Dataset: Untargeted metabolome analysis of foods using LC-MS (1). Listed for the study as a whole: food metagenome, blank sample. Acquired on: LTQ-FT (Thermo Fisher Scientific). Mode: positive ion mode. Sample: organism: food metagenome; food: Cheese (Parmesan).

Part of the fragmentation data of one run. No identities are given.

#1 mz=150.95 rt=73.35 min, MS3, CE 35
106.9574 | 46
122.8816 | 100
133.0592 | 54

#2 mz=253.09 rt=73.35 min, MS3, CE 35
151.1923 | 100
152.6022 | 15
164.9910 | 27
184.3090 | 8
185.0978 | 40
224.7392 | 15
238.1909 | 37

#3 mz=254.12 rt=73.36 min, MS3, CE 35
81.0003 | 2
102.0166 | 3
129.0586 | 3
150.8797 | 34
151.8239 | 100
152.4369 | 9
180.1964 | 13
182.0521 | 3
198.1589 | 4
225.9192 | 5
226.5448 | 10
238.8830 | 5

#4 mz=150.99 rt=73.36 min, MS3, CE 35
94.8013 | 100
107.2000 | 90
132.8317 | 42

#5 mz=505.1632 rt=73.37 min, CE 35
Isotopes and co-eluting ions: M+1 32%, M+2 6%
201.9584 | 2
215.2214 | 4
253.1236 | 84
254.1445 | 100
283.1435 | 6
287.0610 | 13
332.2911 | 9
337.3278 | 8
338.2396 | 2
341.2978 | 4
361.3197 | 5
362.0777 | 9
372.9398 | 4
375.2173 | 14
392.4099 | 8
398.6989 | 15
400.3908 | 4
416.1027 | 3
436.0161 | 10
442.9978 | 8
446.7251 | 3
452.3193 | 4
461.1660 | 10
462.3571 | 4
468.3043 | 3
487.2248 | 13
488.1968 | 19

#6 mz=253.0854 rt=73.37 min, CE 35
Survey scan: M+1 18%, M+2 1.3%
110.0561 | 3
130.1071 | 24
131.1254 | 3
147.1707 | 2
150.9186 | 100
151.9702 | 93
152.8862 | 32
154.9376 | 3
165.0669 | 3
168.1305 | 12
171.1485 | 11
179.8833 | 4
186.1661 | 5
190.9636 | 4
196.9408 | 6
198.1116 | 6
199.2267 | 12
201.2544 | 4
219.2027 | 6
227.2110 | 16
236.0950 | 2
237.0313 | 22
239.1241 | 43
240.2107 | 29

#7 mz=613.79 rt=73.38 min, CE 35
232.9802 | 50
246.0724 | 23
314.9573 | 92
409.1691 | 44
441.1008 | 29
466.3328 | 55
487.4526 | 14
488.3760 | 100
553.2795 | 23
567.0416 | 33
571.7037 | 24
596.3962 | 21

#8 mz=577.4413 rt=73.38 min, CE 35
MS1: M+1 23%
321.1816 | 7
349.1706 | 38
355.3348 | 24
401.9914 | 23
405.2457 | 65
433.4457 | 38
439.5045 | 100
440.1116 | 18
461.3792 | 47
489.0426 | 17
489.7544 | 14
528.0059 | 7
529.5034 | 20
559.1096 | 40

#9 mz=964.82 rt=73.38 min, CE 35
287.2577 | 25
570.4983 | 20
679.7891 | 6
683.9975 | 22
756.3297 | 46
816.1307 | 22
849.4532 | 47
864.4292 | 11
883.4260 | 13
885.0159 | 32
904.8958 | 23
909.7834 | 47
917.6252 | 10
921.9510 | 100
928.3870 | 37
929.0343 | 22
936.2399 | 82
942.3572 | 67
947.1849 | 24

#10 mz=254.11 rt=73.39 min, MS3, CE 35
151.0380 | 88
151.8779 | 100
211.5664 | 10
225.9884 | 34
239.3271 | 6

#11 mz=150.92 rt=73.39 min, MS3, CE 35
106.7882 | 100

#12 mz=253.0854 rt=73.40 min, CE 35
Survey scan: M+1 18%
103.9604 | 3
128.9169 | 13
129.9617 | 4
150.9837 | 100
152.0530 | 87
153.0707 | 14
168.0189 | 8
170.1098 | 8
178.8800 | 2
182.8618 | 3
186.0607 | 6
187.1057 | 3
198.1267 | 6
209.1793 | 3
213.2600 | 4
225.0952 | 4
226.0544 | 24
227.2228 | 4
235.9578 | 2
237.1234 | 6
239.2282 | 33
240.1430 | 7

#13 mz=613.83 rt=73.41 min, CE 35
242.0970 | 34
361.1496 | 53
363.1290 | 48
377.2226 | 20
394.4017 | 22
449.5200 | 37
486.4626 | 48
509.2532 | 41
538.0797 | 100

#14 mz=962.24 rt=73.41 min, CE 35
310.2386 | 3
366.9278 | 19
384.2659 | 4
445.9662 | 8
477.3615 | 8
529.1279 | 14
599.4257 | 6
729.4973 | 12
742.6358 | 50
830.1286 | 7
905.7486 | 22
906.8420 | 15
910.1703 | 29
910.9133 | 37
924.2070 | 6
926.1856 | 22
928.4256 | 13
933.3669 | 5
934.8212 | 19
935.4887 | 3
939.2659 | 100
940.7358 | 38
943.4150 | 7
944.6277 | 11

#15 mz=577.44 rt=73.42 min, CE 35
270.1429 | 3
287.2435 | 6
289.1378 | 4
321.3738 | 8
334.0309 | 7
349.2795 | 27
355.3795 | 9
383.4330 | 6
393.6610 | 7
405.3087 | 27
411.3144 | 10
433.2096 | 14
439.5320 | 81
455.1909 | 7
461.3771 | 100
463.1536 | 3
467.5370 | 10
476.2513 | 9
494.5004 | 4
509.9846 | 8
517.2579 | 2
524.0328 | 10
531.4760 | 18
533.2707 | 5
541.6387 | 4
545.3282 | 4
559.3724 | 19
572.6205 | 3

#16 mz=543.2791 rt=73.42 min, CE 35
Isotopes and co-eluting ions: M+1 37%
185.1956 | 2
243.2616 | 3
253.1047 | 82
273.3199 | 39
283.2323 | 6
291.2015 | 100
313.2709 | 3
366.3682 | 4
407.1010 | 4
412.2039 | 3
417.1043 | 9
426.9606 | 9
446.1475 | 20
455.6846 | 3
467.6704 | 5
507.4811 | 3
511.5623 | 6
512.9549 | 2
524.5378 | 6
525.9893 | 3
534.6543 | 2

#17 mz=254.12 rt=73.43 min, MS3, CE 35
103.0697 | 30
108.6505 | 17
130.0009 | 83
151.1184 | 44
152.1049 | 100
153.0024 | 28
183.0072 | 16
184.9997 | 19
198.0160 | 57
226.3600 | 21
227.2885 | 15
239.0356 | 68

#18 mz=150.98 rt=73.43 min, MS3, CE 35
106.9994 | 30
122.9731 | 100

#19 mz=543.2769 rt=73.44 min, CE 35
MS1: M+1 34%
205.2064 | 2
243.9744 | 5
253.2050 | 87
273.1243 | 10
291.1732 | 100
297.2568 | 4
309.2244 | 4
327.3184 | 7
340.2377 | 10
369.2094 | 3
371.3989 | 4
384.0547 | 12
409.0710 | 4
427.3524 | 3
451.8130 | 6
466.2856 | 3
469.3431 | 7
483.6689 | 5
494.7667 | 3
498.5562 | 5
507.3173 | 5
515.1926 | 4
524.6668 | 15
525.8170 | 6
534.1230 | 3

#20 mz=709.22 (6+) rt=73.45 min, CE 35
795.7307 | 9
952.0605 | 7
976.6483 | 9
1001.7975 | 9
1907.9086 | 10
1909.0021 | 38
1927.8727 | 9
1934.7399 | 10
1940.7924 | 15
1947.6217 | 13
1948.7399 | 14
1950.0549 | 10
1952.9708 | 11
1954.2020 | 11
1957.2677 | 7
1965.0726 | 8
1967.7489 | 13
1968.5018 | 29
1979.3309 | 12
1981.6039 | 7
1983.5460 | 100
1987.2648 | 13
1988.3600 | 12
1989.2648 | 9
1990.3235 | 8
1991.3153 | 16
1992.1337 | 27
1997.7952 | 7

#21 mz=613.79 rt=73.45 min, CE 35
297.2571 | 11
298.2176 | 13
343.3093 | 10
361.3954 | 12
374.8218 | 24
389.3168 | 14
421.1383 | 9
463.2617 | 15
464.1714 | 44
482.2068 | 24
483.2209 | 28
496.4026 | 32
509.4739 | 23
527.7988 | 12
534.6430 | 22
550.2436 | 10
551.4824 | 8
555.4152 | 11
558.5359 | 23
566.0107 | 15
567.6636 | 8
568.3019 | 21
569.8505 | 10
581.3016 | 13
594.7861 | 100
595.8462 | 63
596.5694 | 13
603.2791 | 52

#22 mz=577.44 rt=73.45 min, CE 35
242.1932 | 9
285.0997 | 9
310.1561 | 6
321.1719 | 5
325.1854 | 4
349.3127 | 72
358.3805 | 6
376.8944 | 6
383.6542 | 19
404.7924 | 6
405.3972 | 33
411.4686 | 49
428.2241 | 12
433.3631 | 26
445.6760 | 6
461.3694 | 100
489.4599 | 14
514.0747 | 16
518.5672 | 9
536.3348 | 32
545.3381 | 9
559.4420 | 46
560.5722 | 21

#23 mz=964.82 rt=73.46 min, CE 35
367.2767 | 11
757.5087 | 13
804.1464 | 100
843.2982 | 35
852.2317 | 15
883.3912 | 37
935.8724 | 54

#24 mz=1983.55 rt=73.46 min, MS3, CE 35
1802.7441 | 3
1830.0608 | 3
1872.4822 | 3
1883.0239 | 4
1895.6653 | 3
1901.0374 | 3
1903.9651 | 24
1919.1357 | 10
1920.0876 | 5
1925.9414 | 3
1927.9873 | 4
1928.8098 | 8
1929.8242 | 3
1948.9587 | 100
1949.8215 | 7
1952.5845 | 6
1953.4343 | 4
1955.9448 | 31
1956.9351 | 26
1958.2800 | 35
1959.7136 | 4
1960.6877 | 3
1963.2998 | 15
1968.5632 | 3
1973.2217 | 7
1974.1448 | 4
1977.5886 | 5
1979.9026 | 7

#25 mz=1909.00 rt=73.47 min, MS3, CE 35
1408.7163 | 6
1576.8984 | 6
1772.6531 | 7
1793.4128 | 10
1795.0024 | 8
1820.9084 | 8
1837.1575 | 57
1840.9397 | 42
1843.9966 | 37
1850.5249 | 100
1861.9585 | 19
1864.6919 | 8
1868.5840 | 33
1869.7634 | 16
1880.0920 | 11
1881.1580 | 14
1881.7998 | 9
1883.3032 | 40
1884.2468 | 10
1886.8252 | 20
1888.7263 | 9
1890.3989 | 37
1891.4387 | 5
1892.2495 | 20
1893.0911 | 14
1895.2898 | 17
1900.8965 | 11
1904.1348 | 53

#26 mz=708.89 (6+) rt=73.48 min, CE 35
665.6443 | 25
677.1638 | 22
692.2408 | 30
753.4903 | 22
761.9277 | 31
776.0753 | 20
781.2018 | 46
784.4826 | 26
786.7872 | 23
795.7017 | 30
801.5435 | 29
802.3233 | 35
976.5310 | 64
1887.7097 | 29
1922.3573 | 22
1948.1028 | 34
1961.8210 | 21
1962.8024 | 26
1967.1042 | 35
1970.5237 | 36
1974.5973 | 100
1977.6044 | 48
1980.1420 | 59
1983.7430 | 92
1985.9489 | 25
1988.3217 | 31
1989.2084 | 22
1994.7507 | 44

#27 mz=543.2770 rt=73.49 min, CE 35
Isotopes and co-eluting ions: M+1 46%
166.0187 | 2
211.2191 | 2
236.9725 | 3
253.1527 | 100
272.1241 | 2
273.2820 | 43
281.1425 | 3
291.1741 | 59
293.3348 | 6
309.9697 | 3
314.2844 | 7
339.3791 | 10
355.4300 | 6
377.1744 | 2
390.4507 | 3
392.2999 | 10
394.1171 | 5
431.4169 | 2
453.2204 | 8
497.4827 | 11
498.2642 | 6
501.9565 | 5
506.5009 | 3
507.4174 | 9
519.3773 | 2
525.0252 | 9
526.0403 | 3
533.7962 | 6

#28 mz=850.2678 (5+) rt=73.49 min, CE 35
828.1544 | 13
870.5007 | 17
882.7162 | 21
940.5707 | 32
952.1313 | 23
972.0350 | 18
976.6122 | 60
1001.3574 | 44
1301.5864 | 19
1929.9705 | 14
1933.3268 | 23
1937.3728 | 30
1950.8357 | 11
1952.7010 | 18
1961.4626 | 21
1967.1198 | 16
1975.0560 | 52
1976.1036 | 24
1980.8788 | 21
1982.4056 | 14
1987.1669 | 89
1989.2216 | 12
1989.9958 | 11
1990.7401 | 14
1992.6633 | 100
1994.2498 | 20
1995.4352 | 79
1997.6183 | 53

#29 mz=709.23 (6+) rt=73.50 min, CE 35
667.1420 | 29
686.4636 | 46
687.2474 | 37
692.3370 | 82
761.7635 | 77
772.5067 | 28
775.9870 | 37
781.3038 | 50
795.1702 | 51
795.8849 | 45
798.7114 | 34
801.3077 | 55
802.1856 | 71
940.4085 | 32
951.5765 | 38
976.7090 | 83
1001.2485 | 57
1918.3815 | 31
1934.1346 | 33
1948.7189 | 41
1952.2454 | 50
1973.4138 | 51
1976.7488 | 75
1977.4886 | 47
1981.2496 | 100
1986.5192 | 91
1998.3339 | 61
1999.1158 | 57

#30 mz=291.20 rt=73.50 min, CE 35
245.0443 | 3
273.1851 | 100

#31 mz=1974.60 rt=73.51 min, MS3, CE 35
1778.0000 | 15
1811.5332 | 12
1828.3804 | 9
1876.0698 | 24
1906.6680 | 71
1912.0076 | 10
1915.5349 | 9
1919.8254 | 18
1920.9036 | 17
1925.1594 | 12
1927.7856 | 48
1930.3064 | 9
1931.6829 | 76
1932.8066 | 24
1934.5337 | 10
1937.0627 | 22
1938.2886 | 12
1940.1731 | 9
1943.7649 | 10
1944.8679 | 25
1951.6438 | 12
1953.2729 | 36
1956.7214 | 13
1962.6592 | 18
1964.0806 | 38
1966.7759 | 100
1969.0208 | 12
1970.2058 | 14

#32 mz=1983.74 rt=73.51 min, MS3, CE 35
1825.3311 | 7
1847.9871 | 7
1880.4121 | 7
1885.6953 | 16
1890.9170 | 33
1895.4893 | 9
1904.8169 | 7
1907.8577 | 37
1921.4487 | 7
1930.2253 | 31
1931.7141 | 15
1933.3171 | 29
1934.9915 | 10
1937.8555 | 7
1939.8796 | 64
1943.3015 | 15
1945.7847 | 7
1948.3142 | 7
1952.6750 | 9
1954.8474 | 8
1957.0364 | 9
1963.0105 | 100
1973.5276 | 10
1976.0349 | 8
1977.7048 | 14
1979.4839 | 39
1981.0535 | 11
1982.0925 | 41

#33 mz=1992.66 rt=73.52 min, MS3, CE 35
1850.7759 | 5
1862.6707 | 6
1883.8174 | 20
1884.4348 | 6
1906.5566 | 4
1928.3269 | 9
1933.5264 | 7
1935.6855 | 8
1941.6711 | 14
1944.5347 | 20
1953.6863 | 36
1955.5881 | 5
1957.6487 | 8
1964.8816 | 22
1966.8938 | 6
1969.5608 | 100
1970.7744 | 10
1972.8157 | 37
1973.8542 | 8
1974.6860 | 25
1975.6768 | 6
1980.5413 | 7
1981.3533 | 4
1983.5134 | 4
1984.5725 | 6
1987.2991 | 9
1988.2083 | 10
1988.9939 | 24

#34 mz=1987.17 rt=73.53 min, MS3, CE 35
1740.2651 | 2
1788.9507 | 8
1847.8982 | 4
1887.6692 | 5
1920.7595 | 4
1926.7566 | 2
1932.4055 | 12
1940.7417 | 17
1942.3376 | 3
1944.0320 | 3
1945.4851 | 3
1951.4370 | 4
1953.0625 | 3
1954.0266 | 11
1956.3313 | 4
1958.2168 | 39
1960.8481 | 11
1963.5264 | 7
1964.2078 | 14
1967.5957 | 5
1970.1409 | 100
1973.4260 | 3
1974.0891 | 14
1976.3298 | 5
1979.7266 | 3
1981.2014 | 2
1982.9753 | 15
1984.2742 | 3

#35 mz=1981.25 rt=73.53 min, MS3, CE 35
1882.8516 | 10
1902.7214 | 12
1906.7214 | 24
1908.8621 | 11
1914.3584 | 13
1926.2708 | 100
1927.5657 | 14
1938.7109 | 23
1944.9099 | 83
1947.5627 | 67
1948.7214 | 20
1949.8542 | 17
1951.5791 | 13
1952.3445 | 10
1955.4771 | 10
1958.3936 | 23
1961.3120 | 73
1962.7498 | 18
1964.5613 | 16
1966.0540 | 20
1968.2100 | 51
1969.6833 | 58
1971.7310 | 10
1973.5444 | 14
1976.2820 | 12
1977.2441 | 34
1978.3669 | 14
1979.2739 | 11

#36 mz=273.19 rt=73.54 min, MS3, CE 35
94.9531 | 8
96.8097 | 4
98.9508 | 3
105.1370 | 4
106.9632 | 14
108.9524 | 12
111.0453 | 11
118.9881 | 5
122.9649 | 30
125.0609 | 9
131.2693 | 6
133.0380 | 32
135.0809 | 12
137.1310 | 3
139.1770 | 4
144.9869 | 7
147.0606 | 38
151.1506 | 8
161.0968 | 15
163.0401 | 5
189.1567 | 100
203.0109 | 3
207.3029 | 25
213.3179 | 4
227.2604 | 4
245.1650 | 43
254.6540 | 9
255.2902 | 90

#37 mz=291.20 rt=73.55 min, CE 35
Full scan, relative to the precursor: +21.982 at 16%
273.1833 | 100

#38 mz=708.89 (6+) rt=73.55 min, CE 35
691.9793 | 18
761.4321 | 21
764.4341 | 25
772.4600 | 11
781.4763 | 17
794.5916 | 17
795.4517 | 24
798.6160 | 26
801.3437 | 15
801.9879 | 14
951.8425 | 22
976.4359 | 35
977.1692 | 13
1001.2293 | 14
1881.0946 | 24
1922.9796 | 47
1927.3448 | 44
1961.9762 | 21
1965.0554 | 20
1971.4579 | 72
1978.9369 | 17
1981.4635 | 16
1985.6423 | 13
1987.1581 | 100
1991.1285 | 46
1992.7605 | 11
1994.0876 | 11
1995.7844 | 37

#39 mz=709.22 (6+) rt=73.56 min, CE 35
692.6766 | 18
761.7161 | 13
781.6511 | 26
795.7687 | 26
798.2483 | 15
801.8633 | 54
892.2789 | 14
951.8931 | 22
976.5166 | 45
1795.9709 | 37
1872.9592 | 14
1875.3542 | 13
1888.7434 | 18
1903.3856 | 13
1922.9396 | 100
1933.1569 | 45
1935.6190 | 23
1937.2209 | 32
1952.2356 | 23
1967.0789 | 22
1972.2196 | 21
1981.2550 | 22
1989.9479 | 22
1992.6732 | 24
1993.6967 | 24
1995.3446 | 52
1995.9617 | 22
1997.3982 | 92

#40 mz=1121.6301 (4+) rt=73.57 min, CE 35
1866.1365 | 14
1886.7423 | 15
1900.4747 | 10
1902.3025 | 14
1903.8221 | 13
1913.8245 | 22
1915.7209 | 18
1917.9686 | 16
1937.2356 | 24
1943.7404 | 23
1945.4060 | 26
1954.3766 | 28
1956.3959 | 39
1960.5194 | 16
1964.1654 | 54
1974.4196 | 33
1975.9338 | 62
1980.3298 | 26
1982.1189 | 20
1984.6454 | 21
1987.0818 | 61
1989.1840 | 24
1990.3292 | 31
1991.7997 | 17
1992.6871 | 10
1997.4166 | 93
1998.5941 | 100
1999.6965 | 80

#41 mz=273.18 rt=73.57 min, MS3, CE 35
90.9918 | 9
92.9346 | 6
94.9888 | 15
97.0060 | 8
98.9361 | 8
107.0169 | 11
108.9681 | 22
111.0167 | 7
119.0169 | 9
121.0213 | 17
123.1111 | 31
124.9393 | 6
133.0941 | 22
135.0298 | 7
136.9904 | 15
147.0149 | 30
149.1268 | 6
154.8273 | 6
156.9867 | 6
161.1263 | 16
163.1006 | 7
165.0031 | 8
189.2389 | 74
191.0708 | 7
207.1511 | 49
227.1582 | 6
245.2403 | 44
255.2744 | 100

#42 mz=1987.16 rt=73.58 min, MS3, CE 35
1871.4031 | 8
1890.7949 | 8
1898.5996 | 11
1900.2576 | 25
1901.4702 | 18
1907.3914 | 23
1913.1619 | 7
1924.5518 | 10
1927.0203 | 23
1928.7668 | 17
1930.6858 | 12
1940.8303 | 10
1949.8364 | 95
1952.2634 | 39
1953.0928 | 53
1959.3542 | 12
1965.3318 | 22
1966.8652 | 34
1967.8030 | 66
1970.7078 | 29
1971.9185 | 71
1972.8616 | 8
1973.8162 | 8
1976.7947 | 8
1979.1965 | 47
1981.6926 | 61
1983.5432 | 100
1985.4028 | 10

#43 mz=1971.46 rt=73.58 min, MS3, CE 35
1786.0554 | 3
1815.6648 | 5
1877.4841 | 3
1878.4128 | 6
1881.0969 | 4
1896.5496 | 6
1906.0447 | 9
1910.2454 | 6
1912.2754 | 3
1917.1909 | 2
1922.5012 | 15
1925.6052 | 3
1928.9333 | 7
1930.9453 | 14
1933.2749 | 22
1934.8386 | 3
1939.0579 | 3
1943.3997 | 6
1951.9397 | 100
1953.5256 | 3
1954.4238 | 4
1955.9285 | 8
1957.2629 | 8
1959.4548 | 3
1964.4675 | 17
1967.4224 | 6
1968.6467 | 11
1971.4617 | 15

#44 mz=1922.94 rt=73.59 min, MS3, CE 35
1415.5398 | 4
1781.5630 | 5
1793.2705 | 4
1816.7358 | 8
1818.5049 | 5
1821.0823 | 6
1836.5334 | 5
1851.8396 | 17
1852.4683 | 74
1857.8796 | 18
1861.4534 | 6
1862.4519 | 5
1864.4265 | 43
1865.6433 | 10
1873.4321 | 12
1880.4397 | 49
1881.5579 | 4
1885.1873 | 6
1886.2405 | 4
1890.3430 | 4
1893.3381 | 29
1894.2830 | 100
1900.8196 | 3
1903.4167 | 7
1910.8323 | 4
1913.5867 | 4
1916.7043 | 33
1917.4807 | 8

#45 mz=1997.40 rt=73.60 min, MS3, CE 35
1798.9417 | 17
1806.0784 | 18
1832.1274 | 16
1900.1709 | 18
1910.0864 | 12
1921.0901 | 100
1926.2905 | 77
1933.0842 | 20
1935.5117 | 25
1939.6506 | 52
1941.9893 | 12
1948.3303 | 24
1959.7222 | 28
1961.0386 | 46
1963.5725 | 30
1969.9368 | 34
1973.5286 | 24
1976.6638 | 20
1977.4944 | 50
1978.8127 | 30
1981.4856 | 62
1983.6138 | 23
1984.9224 | 40
1987.4905 | 19
1989.6252 | 70
1991.3704 | 35
1994.0081 | 16
1995.0762 | 35

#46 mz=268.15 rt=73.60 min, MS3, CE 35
156.0764 | 2
212.0261 | 100
252.2456 | 9

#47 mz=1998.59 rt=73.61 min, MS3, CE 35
1789.8127 | 13
1823.4719 | 8
1908.5486 | 14
1937.3218 | 8
1940.5579 | 8
1945.4270 | 13
1952.3977 | 27
1956.5757 | 11
1957.9380 | 9
1962.0007 | 13
1965.2407 | 22
1966.0056 | 49
1968.9248 | 19
1973.1785 | 20
1974.5300 | 100
1976.1077 | 7
1976.9419 | 9
1977.7756 | 24
1983.4341 | 22
1985.4070 | 18
1986.5149 | 10
1988.7827 | 8
1990.3743 | 65
1991.0200 | 15
1992.0605 | 24
1993.3713 | 30
1995.3977 | 98
1996.3103 | 54

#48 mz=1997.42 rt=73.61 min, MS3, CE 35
1845.9631 | 11
1859.7166 | 10
1877.8804 | 14
1880.5896 | 40
1888.2004 | 22
1889.1912 | 100
1897.7749 | 12
1904.6721 | 25
1907.2998 | 26
1914.0896 | 12
1926.7959 | 14
1956.9038 | 49
1961.5266 | 22
1962.2693 | 16
1964.2031 | 17
1969.1794 | 20
1970.5840 | 11
1973.2578 | 34
1975.3225 | 23
1976.5640 | 17
1977.2231 | 91
1978.7437 | 21
1981.0740 | 73
1982.3098 | 15
1987.3521 | 22
1988.3376 | 17
1990.8643 | 84
1995.6360 | 10

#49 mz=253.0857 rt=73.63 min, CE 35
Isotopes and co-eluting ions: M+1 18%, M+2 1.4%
128.8899 | 12
151.0390 | 100
151.9327 | 9
157.1690 | 2
167.0347 | 4
168.9761 | 3
185.1640 | 9
188.9440 | 2
195.2082 | 3
197.2328 | 5
225.1409 | 12
226.0678 | 4
235.2343 | 9
238.1680 | 13

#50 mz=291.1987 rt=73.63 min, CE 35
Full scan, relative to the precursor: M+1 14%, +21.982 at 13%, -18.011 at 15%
273.1979 | 100

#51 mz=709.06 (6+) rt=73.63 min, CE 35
692.3998 | 11
761.3552 | 19
762.0685 | 10
780.9389 | 23
782.1505 | 14
795.0264 | 16
795.8154 | 16
798.3883 | 18
801.5900 | 26
802.4361 | 12
828.0379 | 17
890.7755 | 11
952.0801 | 13
976.4375 | 25
1001.7625 | 14
1731.9899 | 14
1958.0999 | 10
1959.4240 | 100
1968.0192 | 35
1972.3079 | 13
1977.0291 | 35
1978.0485 | 20
1987.4100 | 12
1989.1199 | 23
1990.0416 | 21
1993.6194 | 12
1994.4651 | 36
1995.6786 | 10
